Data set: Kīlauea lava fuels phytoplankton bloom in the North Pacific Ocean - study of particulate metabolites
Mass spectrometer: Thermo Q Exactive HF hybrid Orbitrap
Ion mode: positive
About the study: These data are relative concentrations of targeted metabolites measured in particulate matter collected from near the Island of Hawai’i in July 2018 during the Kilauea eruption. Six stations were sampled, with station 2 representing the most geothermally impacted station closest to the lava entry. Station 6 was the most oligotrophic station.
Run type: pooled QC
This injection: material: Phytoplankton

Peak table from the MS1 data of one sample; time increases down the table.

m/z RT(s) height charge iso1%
144.995 834 4.5e4 - -
111.522 835 3.2e4 - -
94.546 836 9.6e4 - -
124.041 836 3.6e4 - -
111.020 837 3.4e5 - -
94.547 837 6.6e4 - -
95.050 837 4.9e4 - -
111.522 838 3.8e4 - -
233.872 838 1.8e5 - -
95.061 839 7.3e4 - -
95.050 840 5.0e4 - -
111.021 841 3.6e5 - -
144.969 841 4.0e4 - -
95.050 841 6.2e4 - -
197.020 842 3.1e4 - -
111.021 843 3.5e5 - -
91.030 843 1.4e5 - -
509.504 843 7.6e4 1 38
95.049 844 4.8e4 - -
131.035 844 3.8e4 - -
670.468 844 3.6e4 1 67
222.599 844 4.0e4 - -
111.021 846 3.2e5 - -
94.546 846 8.3e4 - -
224.971 846 5.0e4 - -
111.522 846 3.2e4 - -
216.096 847 6.7e4 - -
102.128 847 1.7e5 - -
91.030 848 1.4e5 - -
94.546 848 9.0e4 - -
95.050 848 4.8e4 - -
111.021 849 3.2e5 - -
124.041 849 3.2e4 - -
104.037 849 5.4e4 - -
144.971 849 5.5e4 - -
102.027 849 3.3e4 - -
131.035 850 3.3e4 - -
537.536 851 5.4e4 - -
105.045 852 1.2e5 - -
91.030 854 1.3e5 - -
95.050 854 5.0e4 - -
94.546 854 8.3e4 - -
111.021 855 3.7e5 - -
222.600 855 3.8e4 - -
347.792 856 3.2e4 - -
91.030 856 1.3e5 - -
291.830 856 1.1e5 - -
91.030 857 1.3e5 - -
536.166 857 2.1e5 1 40
93.041 857 3.3e4 - -
94.546 859 9.2e4 - -
144.996 860 4.6e4 - -
95.050 860 3.7e4 - -
91.030 861 1.3e5 - -
111.522 861 3.4e4 - -
124.041 863 3.1e4 - -
111.021 864 3.2e5 - -
293.827 865 5.5e4 - -
95.050 865 4.4e4 - -
698.499 865 3.3e4 1 49
144.993 865 5.5e4 - -
94.546 865 7.4e4 - -
111.522 866 3.4e4 - -
559.518 866 1.1e5 1 37
111.021 866 3.1e5 - -
582.594 866 9.0e4 1 35
91.030 867 1.5e5 - -
95.050 867 5.3e4 - -
222.600 867 3.8e4 - -
547.400 868 4.5e4 1 47
231.875 868 1.9e5 - -
94.546 868 8.3e4 - -
156.991 868 7.2e4 - -
107.061 868 3.4e4 - -
105.045 868 1.2e5 - -
132.056 869 3.9e4 - -
308.762 870 4.8e4 - -
216.096 871 5.6e4 - -
565.567 871 5.2e4 1 43
95.050 872 4.2e4 - -
289.833 874 8.1e4 - -
216.096 876 5.5e4 - -
92.037 876 4.5e5 - -
111.522 876 3.2e4 - -
222.600 877 3.5e4 - -
95.050 878 4.0e4 - -
520.437 878 6.7e4 1 42
144.994 878 5.2e4 - -
94.546 879 8.2e4 - -
512.504 880 7.4e4 1 38
91.030 881 1.3e5 - -
105.045 881 1.2e5 - -
222.602 882 3.2e4 - -
91.030 883 1.4e5 - -
94.546 884 8.8e4 - -
95.050 885 3.8e4 - -
610.184 886 5.2e4 - -
611.185 886 3.5e4 1 59
587.549 887 8.3e4 - -
95.049 887 3.2e4 - -
